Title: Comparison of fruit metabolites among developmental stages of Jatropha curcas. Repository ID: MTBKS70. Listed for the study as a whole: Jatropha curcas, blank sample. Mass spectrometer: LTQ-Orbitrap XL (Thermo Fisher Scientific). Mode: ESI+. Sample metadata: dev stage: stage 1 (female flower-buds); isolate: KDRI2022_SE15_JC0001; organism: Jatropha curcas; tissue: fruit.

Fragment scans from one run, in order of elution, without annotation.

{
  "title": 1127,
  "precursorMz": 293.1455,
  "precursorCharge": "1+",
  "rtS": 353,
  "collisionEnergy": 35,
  "mz": [130.105, 147.183],
  "I": [38, 999]
}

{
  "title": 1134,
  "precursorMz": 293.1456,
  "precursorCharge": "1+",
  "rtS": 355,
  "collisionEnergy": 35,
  "mz": [130.077, 147.046, 203.046, 221.076, 275.213],
  "I": [44, 999, 56, 62, 43]
}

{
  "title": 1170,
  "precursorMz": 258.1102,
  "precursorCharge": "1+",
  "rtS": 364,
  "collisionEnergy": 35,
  "mz": [104.093, 240.165],
  "I": [999, 24]
}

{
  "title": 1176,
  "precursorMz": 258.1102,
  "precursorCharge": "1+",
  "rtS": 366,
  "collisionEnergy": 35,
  "mz": [104.087, 240.062],
  "I": [999, 22]
}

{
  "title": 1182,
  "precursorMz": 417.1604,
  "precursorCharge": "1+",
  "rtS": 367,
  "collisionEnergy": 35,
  "mz": [145.018, 162.921, 254.992, 324.238, 324.977, 380.860, 399.163],
  "I": [21, 179, 999, 43, 83, 22, 24]
}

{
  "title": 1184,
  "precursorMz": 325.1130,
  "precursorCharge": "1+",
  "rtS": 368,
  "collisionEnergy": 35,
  "mz": [127.045, 145.049, 162.950, 216.938, 222.943, 246.977, 253.192, 258.063, 258.890, 270.988, 288.004, 288.839, 306.905],
  "I": [75, 121, 223, 28, 34, 36, 81, 20, 134, 290, 140, 999, 72]
}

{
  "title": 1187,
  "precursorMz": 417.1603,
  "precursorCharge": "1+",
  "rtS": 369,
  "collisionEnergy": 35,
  "mz": [163.007, 254.921, 324.885],
  "I": [99, 999, 67]
}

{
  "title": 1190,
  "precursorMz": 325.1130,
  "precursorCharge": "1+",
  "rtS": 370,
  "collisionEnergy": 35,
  "mz": [127.140, 144.928, 162.934, 216.975, 223.125, 247.164, 253.054, 258.790, 271.041, 288.055, 288.835, 307.015],
  "I": [74, 99, 174, 30, 26, 37, 91, 165, 302, 162, 999, 71]
}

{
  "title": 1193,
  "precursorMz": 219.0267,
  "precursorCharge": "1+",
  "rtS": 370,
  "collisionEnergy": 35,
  "mz": [72.023, 130.045, 156.167, 174.197, 175.157, 183.112, 184.204, 190.036, 200.060, 201.125, 202.067],
  "I": [33, 999, 53, 125, 45, 43, 28, 32, 89, 240, 114]
}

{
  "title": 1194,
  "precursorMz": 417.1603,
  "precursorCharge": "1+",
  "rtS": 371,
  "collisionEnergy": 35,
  "mz": [163.031, 254.207, 254.931, 324.364, 325.026, 381.004],
  "I": [161, 97, 999, 34, 60, 20]
}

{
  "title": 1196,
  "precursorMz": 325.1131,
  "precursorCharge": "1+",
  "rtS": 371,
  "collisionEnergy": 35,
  "mz": [127.152, 145.029, 163.040, 216.949, 247.038, 252.976, 258.101, 258.906, 271.015, 288.035, 288.864, 306.929],
  "I": [76, 106, 169, 34, 40, 104, 23, 148, 308, 153, 999, 73]
}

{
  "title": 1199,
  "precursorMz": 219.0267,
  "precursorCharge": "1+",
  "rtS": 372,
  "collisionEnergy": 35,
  "mz": [90.032, 130.110, 147.146, 156.132, 159.161, 162.013, 174.163, 183.123, 190.140, 200.031, 201.156, 202.116, 208.836],
  "I": [109, 999, 22, 62, 21, 23, 194, 89, 37, 109, 312, 68, 39]
}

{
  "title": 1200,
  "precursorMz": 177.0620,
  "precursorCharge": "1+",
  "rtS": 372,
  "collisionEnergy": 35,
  "mz": [61.003, 133.994, 159.101],
  "I": [297, 999, 30]
}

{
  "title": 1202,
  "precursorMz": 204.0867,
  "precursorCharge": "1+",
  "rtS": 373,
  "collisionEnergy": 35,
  "mz": [70.064, 102.092, 114.041, 115.045, 158.086, 159.150, 186.149],
  "I": [32, 31, 465, 38, 999, 79, 25]
}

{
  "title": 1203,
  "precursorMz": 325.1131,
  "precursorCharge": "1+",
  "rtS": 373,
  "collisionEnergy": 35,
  "mz": [127.020, 145.090, 163.020, 216.867, 223.026, 247.064, 253.006, 258.058, 258.963, 271.001, 287.301, 288.184, 288.865, 307.132],
  "I": [71, 113, 189, 33, 38, 39, 100, 30, 155, 314, 26, 165, 999, 61]
}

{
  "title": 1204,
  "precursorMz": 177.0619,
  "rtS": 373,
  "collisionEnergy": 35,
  "mz": [61.069, 133.994, 158.123, 159.125],
  "I": [311, 999, 31, 67]
}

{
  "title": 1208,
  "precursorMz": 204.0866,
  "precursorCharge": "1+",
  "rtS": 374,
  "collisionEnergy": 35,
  "mz": [70.086, 102.024, 103.032, 114.037, 115.132, 158.063, 159.107, 186.104],
  "I": [47, 44, 25, 463, 30, 999, 77, 24]
}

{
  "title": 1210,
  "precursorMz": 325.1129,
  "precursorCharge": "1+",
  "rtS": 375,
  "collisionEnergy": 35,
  "mz": [127.007, 144.972, 163.037, 216.833, 222.935, 247.091, 253.085, 258.184, 258.953, 270.998, 287.134, 288.297, 288.940, 307.141],
  "I": [86, 141, 232, 32, 41, 42, 102, 23, 158, 360, 31, 292, 999, 72]
}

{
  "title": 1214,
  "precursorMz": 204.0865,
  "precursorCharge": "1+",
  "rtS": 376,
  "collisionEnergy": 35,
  "mz": [102.072, 103.105, 114.034, 115.063, 158.061, 159.180, 186.189],
  "I": [36, 20, 524, 35, 999, 80, 23]
}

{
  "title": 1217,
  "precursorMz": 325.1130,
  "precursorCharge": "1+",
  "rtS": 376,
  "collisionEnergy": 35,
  "mz": [127.037, 144.958, 163.104, 177.099, 216.864, 223.111, 246.992, 252.948, 257.827, 258.901, 271.136, 288.048, 288.888, 306.915],
  "I": [87, 137, 201, 30, 36, 24, 32, 109, 24, 157, 281, 194, 999, 84]
}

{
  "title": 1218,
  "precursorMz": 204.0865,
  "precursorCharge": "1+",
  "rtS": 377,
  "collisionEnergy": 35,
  "mz": [70.066, 102.087, 103.020, 114.077, 115.072, 158.125, 159.101, 187.105],
  "I": [22, 23, 35, 215, 320, 173, 999, 30]
}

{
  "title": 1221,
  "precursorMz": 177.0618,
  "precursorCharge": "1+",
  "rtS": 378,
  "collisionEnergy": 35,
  "mz": [61.029, 130.085, 133.986, 140.119, 158.087, 159.104, 160.097],
  "I": [305, 223, 999, 37, 101, 47, 22]
}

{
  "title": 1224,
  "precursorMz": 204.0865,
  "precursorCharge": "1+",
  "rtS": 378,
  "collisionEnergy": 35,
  "mz": [70.093, 71.083, 102.028, 103.097, 114.084, 115.039, 158.124, 159.088, 187.091],
  "I": [25, 23, 21, 36, 205, 309, 185, 999, 28]
}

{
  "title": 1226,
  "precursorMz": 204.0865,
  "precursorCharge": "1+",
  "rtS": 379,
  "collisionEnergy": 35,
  "mz": [102.120, 114.065, 115.069, 158.048, 159.093, 186.185],
  "I": [41, 492, 26, 999, 78, 31]
}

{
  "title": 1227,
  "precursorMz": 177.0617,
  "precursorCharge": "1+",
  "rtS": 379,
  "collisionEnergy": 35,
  "mz": [61.030, 112.042, 130.125, 131.107, 134.003, 140.102, 158.085, 159.112],
  "I": [313, 23, 290, 28, 999, 49, 144, 49]
}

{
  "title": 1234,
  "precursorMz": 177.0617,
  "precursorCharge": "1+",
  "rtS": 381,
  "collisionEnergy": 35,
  "mz": [61.020, 112.143, 114.052, 130.094, 131.112, 134.005, 140.148, 158.054, 159.038],
  "I": [285, 25, 23, 341, 24, 999, 58, 160, 46]
}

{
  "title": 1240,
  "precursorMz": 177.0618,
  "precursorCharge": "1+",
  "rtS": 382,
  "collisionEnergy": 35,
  "mz": [61.021, 112.128, 114.136, 130.057, 131.128, 132.114, 134.010, 140.020, 158.088, 159.082],
  "I": [296, 29, 23, 413, 32, 36, 999, 66, 218, 50]
}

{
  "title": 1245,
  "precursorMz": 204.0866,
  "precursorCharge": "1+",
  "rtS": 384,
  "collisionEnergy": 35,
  "mz": [70.067, 102.092, 114.025, 115.034, 158.043, 159.130, 168.058, 186.100],
  "I": [47, 43, 503, 29, 999, 80, 31, 61]
}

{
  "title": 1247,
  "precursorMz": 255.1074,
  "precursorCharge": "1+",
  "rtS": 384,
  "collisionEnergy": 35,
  "mz": [93.019, 127.011, 145.104, 162.948, 170.981, 219.099, 237.020],
  "I": [690, 22, 76, 999, 53, 32, 122]
}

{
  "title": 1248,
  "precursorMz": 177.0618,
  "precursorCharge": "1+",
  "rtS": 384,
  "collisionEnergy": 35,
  "mz": [61.023, 131.104, 134.017, 159.073],
  "I": [310, 59, 999, 77]
}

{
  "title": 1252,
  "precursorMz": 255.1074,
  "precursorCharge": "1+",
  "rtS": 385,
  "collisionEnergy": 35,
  "mz": [93.001, 127.037, 144.974, 162.925, 171.065, 219.070, 237.022],
  "I": [690, 28, 96, 999, 53, 47, 137]
}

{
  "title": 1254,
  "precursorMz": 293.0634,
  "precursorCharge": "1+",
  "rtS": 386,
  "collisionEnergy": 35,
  "mz": [123.116, 135.134, 148.191, 159.047, 160.066, 163.841, 184.934, 211.233, 232.967, 247.118, 250.841, 262.953, 274.234, 275.148],
  "I": [95, 82, 144, 72, 483, 99, 135, 140, 486, 782, 113, 402, 273, 999]
}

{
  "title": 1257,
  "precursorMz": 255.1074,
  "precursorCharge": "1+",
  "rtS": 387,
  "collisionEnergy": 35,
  "mz": [93.034, 127.029, 145.017, 162.943, 171.047, 219.242, 237.016],
  "I": [689, 32, 80, 999, 52, 40, 139]
}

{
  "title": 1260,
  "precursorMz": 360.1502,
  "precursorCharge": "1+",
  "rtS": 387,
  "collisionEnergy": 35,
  "mz": [127.056, 145.041, 162.924, 180.055, 198.149, 258.874, 276.928, 288.336, 289.047, 306.927, 324.083, 324.844, 342.203, 342.873],
  "I": [50, 50, 74, 58, 56, 53, 56, 44, 148, 90, 176, 999, 173, 549]
}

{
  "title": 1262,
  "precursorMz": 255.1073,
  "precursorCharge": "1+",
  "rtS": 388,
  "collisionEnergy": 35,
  "mz": [92.991, 126.973, 144.933, 162.918, 171.035, 200.792, 219.226, 237.073],
  "I": [677, 32, 83, 999, 43, 21, 41, 150]
}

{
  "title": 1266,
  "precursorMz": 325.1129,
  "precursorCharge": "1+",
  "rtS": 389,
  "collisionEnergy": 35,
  "mz": [97.053, 109.095, 127.147, 144.943, 162.923, 223.021, 247.056, 252.967, 257.932, 258.888, 270.987, 288.319, 288.987, 307.015],
  "I": [63, 35, 259, 410, 665, 34, 64, 118, 45, 200, 458, 428, 999, 189]
}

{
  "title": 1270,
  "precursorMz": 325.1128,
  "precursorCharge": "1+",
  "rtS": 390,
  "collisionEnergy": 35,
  "mz": [97.022, 109.013, 127.005, 144.992, 162.926, 247.056, 253.001, 258.189, 258.990, 270.257, 271.005, 288.899, 306.879],
  "I": [51, 21, 228, 337, 551, 54, 81, 32, 150, 34, 293, 999, 137]
}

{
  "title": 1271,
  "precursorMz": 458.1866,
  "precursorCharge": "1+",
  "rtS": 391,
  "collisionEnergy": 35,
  "mz": [278.047, 295.279, 296.032, 306.964, 325.084, 349.160, 350.074, 362.267, 365.391, 366.957, 368.077, 377.130, 440.096, 442.146],
  "I": [57, 104, 46, 32, 25, 64, 26, 26, 23, 999, 213, 28, 68, 20]
}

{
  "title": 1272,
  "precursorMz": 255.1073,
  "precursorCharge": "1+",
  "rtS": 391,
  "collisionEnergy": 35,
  "mz": [81.084, 93.077, 95.046, 109.106, 110.123, 121.091, 123.012, 127.106, 135.165, 144.924, 162.960, 171.136, 219.254, 237.190],
  "I": [105, 570, 110, 76, 57, 97, 356, 56, 126, 88, 853, 66, 369, 999]
}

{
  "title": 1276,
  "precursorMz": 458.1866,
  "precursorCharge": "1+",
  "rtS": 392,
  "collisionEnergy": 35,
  "mz": [204.176, 276.752, 278.070, 294.984, 295.862, 306.974, 348.998, 350.017, 355.167, 366.953, 368.067, 376.067, 438.929, 440.077],
  "I": [27, 28, 27, 81, 69, 43, 64, 27, 23, 999, 204, 27, 38, 80]
}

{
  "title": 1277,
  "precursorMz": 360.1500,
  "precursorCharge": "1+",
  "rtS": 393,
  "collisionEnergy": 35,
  "mz": [127.048, 145.041, 162.989, 180.079, 198.135, 258.754, 276.752, 288.892, 306.895, 323.927, 324.830, 341.127, 341.923, 342.724],
  "I": [34, 29, 49, 53, 45, 33, 42, 121, 101, 157, 999, 33, 62, 698]
}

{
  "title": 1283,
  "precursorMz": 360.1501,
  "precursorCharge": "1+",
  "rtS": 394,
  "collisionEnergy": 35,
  "mz": [127.093, 145.019, 163.003, 180.069, 198.107, 258.806, 276.875, 288.909, 306.232, 306.873, 324.219, 324.916, 342.113, 342.872],
  "I": [39, 30, 46, 65, 61, 31, 42, 138, 33, 94, 282, 999, 259, 646]
}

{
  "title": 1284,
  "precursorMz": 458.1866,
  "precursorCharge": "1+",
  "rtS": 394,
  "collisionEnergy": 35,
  "mz": [204.225, 289.289, 295.934, 300.253, 343.085, 366.179, 368.129, 370.301, 404.016, 414.341, 421.963, 437.805, 440.069, 441.200],
  "I": [122, 55, 146, 48, 68, 47, 559, 48, 60, 48, 85, 55, 999, 120]
}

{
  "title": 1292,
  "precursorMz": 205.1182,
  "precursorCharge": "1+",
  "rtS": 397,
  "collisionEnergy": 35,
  "mz": [126.121, 158.086, 168.028, 186.085, 187.130, 188.229],
  "I": [24, 25, 46, 113, 999, 20]
}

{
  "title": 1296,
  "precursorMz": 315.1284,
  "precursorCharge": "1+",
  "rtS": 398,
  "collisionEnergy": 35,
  "mz": [98.971, 116.965, 135.057, 152.979, 193.074, 210.035, 211.833, 219.140, 285.149, 297.131, 306.141],
  "I": [31, 125, 75, 999, 21, 67, 32, 97, 95, 38, 97]
}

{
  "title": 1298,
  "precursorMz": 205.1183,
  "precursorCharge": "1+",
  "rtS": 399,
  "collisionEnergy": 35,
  "mz": [126.084, 158.130, 168.040, 186.089, 187.110, 188.196],
  "I": [27, 22, 62, 131, 999, 24]
}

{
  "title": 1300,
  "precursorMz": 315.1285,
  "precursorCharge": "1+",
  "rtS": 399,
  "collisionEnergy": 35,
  "mz": [99.085, 117.105, 134.937, 152.998, 210.082, 211.192, 219.136, 284.158, 285.059, 297.205, 306.204],
  "I": [24, 104, 61, 999, 31, 29, 60, 23, 43, 37, 54]
}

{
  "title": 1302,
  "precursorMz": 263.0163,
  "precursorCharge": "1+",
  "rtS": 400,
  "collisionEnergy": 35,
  "mz": [134.079, 147.177, 148.193, 171.064, 185.198, 191.129, 199.070, 203.134, 216.947, 221.258, 226.946, 228.017, 245.066, 246.170],
  "I": [59, 39, 29, 50, 129, 31, 145, 94, 496, 23, 203, 81, 999, 80]
}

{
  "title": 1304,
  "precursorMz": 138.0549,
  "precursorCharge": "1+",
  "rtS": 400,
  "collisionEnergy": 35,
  "mz": [80.955, 83.086, 92.110, 92.967, 94.014, 95.090, 96.115, 100.983, 102.039, 111.117, 118.955, 120.096, 121.079],
  "I": [38, 74, 85, 62, 99, 291, 93, 606, 42, 195, 999, 103, 116]
}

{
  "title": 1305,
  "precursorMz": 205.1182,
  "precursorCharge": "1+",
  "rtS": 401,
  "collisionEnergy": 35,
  "mz": [126.021, 158.102, 168.032, 186.116, 187.142, 188.152],
  "I": [34, 40, 71, 175, 999, 21]
}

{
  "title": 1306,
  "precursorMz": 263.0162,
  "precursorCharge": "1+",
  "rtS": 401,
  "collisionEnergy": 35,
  "mz": [116.073, 130.085, 148.085, 171.047, 199.002, 203.135, 217.127, 220.928, 227.131, 228.152, 243.213, 244.215, 245.148, 246.099],
  "I": [52, 118, 116, 128, 180, 104, 327, 110, 217, 160, 50, 200, 999, 79]
}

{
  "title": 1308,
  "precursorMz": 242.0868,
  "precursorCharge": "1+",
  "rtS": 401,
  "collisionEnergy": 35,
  "mz": [188.954, 206.182, 206.904, 223.995, 224.981],
  "I": [195, 45, 137, 999, 360]
}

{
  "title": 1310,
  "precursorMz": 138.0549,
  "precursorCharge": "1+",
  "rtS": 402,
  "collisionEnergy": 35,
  "mz": [81.058, 82.967, 92.063, 93.075, 96.002, 101.047, 102.119, 109.148, 110.144, 111.095, 116.136, 118.984, 120.092, 121.003],
  "I": [38, 62, 235, 51, 43, 617, 69, 42, 40, 196, 33, 999, 149, 70]
}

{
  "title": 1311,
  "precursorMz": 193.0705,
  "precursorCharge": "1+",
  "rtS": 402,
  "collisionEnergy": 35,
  "mz": [95.055, 128.938, 139.054, 146.945, 156.997, 163.810, 164.811, 175.037],
  "I": [31, 76, 64, 999, 791, 20, 59, 111]
}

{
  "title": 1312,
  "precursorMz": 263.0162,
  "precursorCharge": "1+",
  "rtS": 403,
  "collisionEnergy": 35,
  "mz": [84.100, 130.091, 146.984, 148.040, 185.109, 198.993, 215.039, 217.146, 227.039, 228.149, 243.246, 244.173, 245.030, 246.105],
  "I": [72, 116, 71, 115, 75, 160, 69, 602, 385, 174, 150, 111, 999, 93]
}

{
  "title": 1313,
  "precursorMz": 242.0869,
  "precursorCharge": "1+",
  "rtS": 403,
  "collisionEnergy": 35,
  "mz": [188.942, 206.221, 207.008, 224.041, 224.983],
  "I": [256, 58, 187, 999, 421]
}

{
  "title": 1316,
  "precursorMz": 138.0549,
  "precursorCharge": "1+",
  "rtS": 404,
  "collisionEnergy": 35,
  "mz": [69.035, 80.957, 83.094, 91.981, 92.965, 94.035, 96.088, 101.081, 111.107, 118.927, 134.075],
  "I": [71, 134, 23, 391, 29, 747, 34, 783, 79, 999, 34]
}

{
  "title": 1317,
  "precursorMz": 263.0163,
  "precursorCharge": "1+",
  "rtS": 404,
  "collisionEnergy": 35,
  "mz": [84.052, 147.122, 148.191, 171.131, 185.146, 199.095, 209.090, 216.964, 217.933, 220.806, 226.992, 228.050, 245.026, 246.129],
  "I": [33, 62, 130, 38, 67, 163, 34, 576, 42, 42, 457, 155, 999, 158]
}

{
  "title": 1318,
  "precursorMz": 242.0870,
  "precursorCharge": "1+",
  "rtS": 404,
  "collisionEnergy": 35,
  "mz": [188.890, 206.786, 224.010, 224.987],
  "I": [218, 203, 999, 360]
}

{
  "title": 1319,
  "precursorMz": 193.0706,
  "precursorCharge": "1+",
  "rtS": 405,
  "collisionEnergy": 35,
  "mz": [128.966, 138.993, 146.931, 156.950, 175.070],
  "I": [78, 61, 999, 742, 100]
}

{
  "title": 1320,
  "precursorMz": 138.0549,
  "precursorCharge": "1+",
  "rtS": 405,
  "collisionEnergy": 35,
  "mz": [68.999, 78.950, 83.107, 93.122, 111.122, 121.992],
  "I": [42, 93, 174, 802, 999, 72]
}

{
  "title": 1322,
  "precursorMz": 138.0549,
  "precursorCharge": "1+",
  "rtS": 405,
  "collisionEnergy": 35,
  "mz": [71.100, 92.073, 92.985, 96.925, 101.085, 119.942, 121.112],
  "I": [261, 887, 142, 603, 938, 999, 712]
}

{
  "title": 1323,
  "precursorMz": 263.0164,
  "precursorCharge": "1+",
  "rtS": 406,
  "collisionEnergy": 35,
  "mz": [102.045, 130.054, 148.132, 170.995, 185.039, 199.061, 210.149, 216.945, 218.124, 220.788, 226.939, 228.113, 244.978, 246.145],
  "I": [25, 131, 125, 32, 45, 85, 35, 660, 45, 25, 344, 346, 999, 126]
}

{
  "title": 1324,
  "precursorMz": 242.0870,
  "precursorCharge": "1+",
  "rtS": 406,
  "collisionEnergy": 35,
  "mz": [188.912, 206.150, 206.860, 223.997, 224.901],
  "I": [196, 21, 175, 999, 382]
}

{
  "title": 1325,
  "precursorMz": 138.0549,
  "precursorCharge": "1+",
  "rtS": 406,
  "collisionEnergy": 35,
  "mz": [92.115, 96.019, 120.069, 121.038, 138.057],
  "I": [437, 75, 204, 260, 999]
}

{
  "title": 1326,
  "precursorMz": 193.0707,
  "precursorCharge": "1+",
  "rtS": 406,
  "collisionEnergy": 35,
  "mz": [95.034, 129.033, 138.981, 146.986, 156.922, 164.848, 175.009],
  "I": [29, 55, 49, 999, 799, 71, 135]
}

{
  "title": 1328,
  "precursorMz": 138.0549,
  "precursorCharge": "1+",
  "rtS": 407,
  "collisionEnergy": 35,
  "mz": [84.038, 92.056, 94.963, 119.008],
  "I": [63, 999, 280, 340]
}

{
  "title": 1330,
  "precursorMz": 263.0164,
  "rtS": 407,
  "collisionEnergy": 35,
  "mz": [102.068, 130.041, 148.079, 172.120, 185.092, 199.147, 217.043, 218.143, 227.042, 228.108, 229.157, 245.031, 246.128],
  "I": [28, 131, 153, 29, 45, 85, 603, 33, 351, 331, 28, 999, 86]
}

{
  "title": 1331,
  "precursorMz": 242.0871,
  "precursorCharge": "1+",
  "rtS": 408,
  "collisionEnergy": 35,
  "mz": [104.100, 189.029, 206.997, 223.991, 224.871],
  "I": [47, 179, 140, 999, 365]
}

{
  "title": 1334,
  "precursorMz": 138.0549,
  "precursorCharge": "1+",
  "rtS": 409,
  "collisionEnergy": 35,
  "mz": [77.989, 81.006, 83.056, 92.115, 94.016, 96.050, 119.021, 120.096, 121.141],
  "I": [21, 103, 75, 509, 999, 45, 274, 260, 173]
}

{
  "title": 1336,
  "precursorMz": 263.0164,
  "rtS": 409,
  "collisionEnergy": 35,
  "mz": [87.983, 102.127, 130.017, 148.014, 172.013, 185.095, 199.092, 210.053, 217.053, 218.212, 227.063, 228.065, 245.036, 246.051],
  "I": [23, 23, 123, 148, 34, 49, 82, 47, 585, 35, 286, 315, 999, 103]
}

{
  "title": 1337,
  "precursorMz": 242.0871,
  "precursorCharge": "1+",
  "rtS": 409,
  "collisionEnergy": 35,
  "mz": [104.143, 188.975, 206.768, 223.987, 224.877],
  "I": [52, 192, 189, 999, 403]
}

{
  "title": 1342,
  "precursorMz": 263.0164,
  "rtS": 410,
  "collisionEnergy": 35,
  "mz": [102.123, 130.004, 148.138, 172.091, 185.125, 199.029, 210.015, 217.059, 218.042, 226.989, 228.022, 229.093, 245.015, 246.096],
  "I": [27, 175, 158, 34, 53, 80, 34, 649, 54, 281, 306, 28, 999, 93]
}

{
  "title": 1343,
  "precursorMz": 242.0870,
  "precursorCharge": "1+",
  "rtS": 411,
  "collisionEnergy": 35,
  "mz": [104.091, 130.115, 188.896, 206.113, 206.889, 223.987, 224.887],
  "I": [41, 29, 195, 23, 183, 999, 370]
}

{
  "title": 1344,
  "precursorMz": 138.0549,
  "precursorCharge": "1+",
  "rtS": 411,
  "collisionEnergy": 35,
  "mz": [67.072, 92.076, 93.094, 94.009, 95.033, 97.039, 98.111, 121.077],
  "I": [41, 94, 454, 110, 999, 31, 258, 306]
}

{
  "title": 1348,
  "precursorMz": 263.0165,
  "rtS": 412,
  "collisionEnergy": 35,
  "mz": [88.044, 102.132, 130.073, 148.154, 172.138, 185.080, 199.093, 210.003, 216.995, 218.140, 226.994, 228.054, 245.065, 246.131],
  "I": [38, 38, 165, 141, 28, 41, 109, 49, 647, 51, 318, 313, 999, 89]
}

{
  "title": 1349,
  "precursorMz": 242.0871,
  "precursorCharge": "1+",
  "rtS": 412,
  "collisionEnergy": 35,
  "mz": [130.046, 188.943, 205.132, 206.198, 207.001, 224.003, 224.860],
  "I": [40, 201, 27, 38, 168, 999, 345]
}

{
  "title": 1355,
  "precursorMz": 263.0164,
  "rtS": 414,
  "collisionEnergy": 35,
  "mz": [102.128, 130.071, 148.065, 172.170, 185.018, 199.153, 217.029, 218.119, 220.881, 226.991, 227.964, 234.943, 245.023, 246.056],
  "I": [34, 139, 134, 37, 39, 96, 571, 34, 85, 204, 236, 154, 999, 78]
}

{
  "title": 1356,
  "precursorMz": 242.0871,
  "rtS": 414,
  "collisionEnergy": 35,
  "mz": [129.099, 188.904, 197.153, 206.098, 206.781, 224.042, 225.059],
  "I": [56, 142, 22, 28, 122, 999, 253]
}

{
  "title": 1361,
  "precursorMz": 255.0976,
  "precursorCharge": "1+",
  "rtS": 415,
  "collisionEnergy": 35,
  "mz": [123.074],
  "I": [999]
}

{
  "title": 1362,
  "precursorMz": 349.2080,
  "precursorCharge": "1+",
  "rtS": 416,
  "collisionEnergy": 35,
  "mz": [175.106, 237.045, 331.004, 340.131],
  "I": [999, 29, 28, 20]
}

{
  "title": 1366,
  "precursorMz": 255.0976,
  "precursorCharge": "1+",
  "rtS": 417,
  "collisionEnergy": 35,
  "mz": [123.047],
  "I": [999]
}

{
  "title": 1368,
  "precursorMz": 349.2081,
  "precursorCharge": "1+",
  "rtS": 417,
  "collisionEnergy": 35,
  "mz": [175.126, 237.130, 302.862, 331.060, 339.953],
  "I": [999, 53, 21, 87, 33]
}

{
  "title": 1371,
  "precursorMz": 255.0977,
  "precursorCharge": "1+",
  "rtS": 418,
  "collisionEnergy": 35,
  "mz": [123.049],
  "I": [999]
}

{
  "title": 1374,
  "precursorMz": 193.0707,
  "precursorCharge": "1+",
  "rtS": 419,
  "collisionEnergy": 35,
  "mz": [87.093, 128.984, 146.848, 156.881, 164.902, 174.997, 183.895],
  "I": [36, 125, 999, 129, 54, 137, 44]
}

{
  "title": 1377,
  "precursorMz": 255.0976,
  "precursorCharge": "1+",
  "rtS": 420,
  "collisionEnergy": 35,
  "mz": [123.039, 124.067, 237.257],
  "I": [999, 116, 24]
}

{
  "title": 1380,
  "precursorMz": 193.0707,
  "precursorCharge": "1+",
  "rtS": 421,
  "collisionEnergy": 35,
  "mz": [87.107, 97.094, 129.091, 147.086, 151.127, 156.926, 161.169, 164.888, 175.044, 176.129, 183.877],
  "I": [33, 31, 169, 999, 21, 218, 24, 70, 215, 21, 83]
}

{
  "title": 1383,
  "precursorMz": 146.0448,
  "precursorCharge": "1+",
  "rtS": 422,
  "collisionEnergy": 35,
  "mz": [72.069, 74.020, 99.080, 100.040, 118.022, 119.041, 127.029, 128.010, 129.028, 130.069],
  "I": [86, 108, 114, 240, 999, 31, 307, 89, 56, 94]
}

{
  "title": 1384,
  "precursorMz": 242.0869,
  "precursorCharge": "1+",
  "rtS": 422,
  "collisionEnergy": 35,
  "mz": [189.059, 205.164, 206.951, 224.044, 224.900],
  "I": [197, 27, 148, 999, 422]
}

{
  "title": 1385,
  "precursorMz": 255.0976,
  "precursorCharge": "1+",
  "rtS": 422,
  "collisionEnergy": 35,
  "mz": [123.073, 124.039, 219.170, 237.135],
  "I": [916, 999, 20, 43]
}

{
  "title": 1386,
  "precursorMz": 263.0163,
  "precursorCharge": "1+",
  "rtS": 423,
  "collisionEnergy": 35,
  "mz": [88.039, 134.170, 147.077, 148.118, 172.059, 185.091, 199.109, 216.067, 217.130, 227.111, 228.135, 234.870, 244.098, 245.036],
  "I": [36, 85, 37, 106, 34, 34, 47, 49, 421, 144, 116, 101, 162, 999]
}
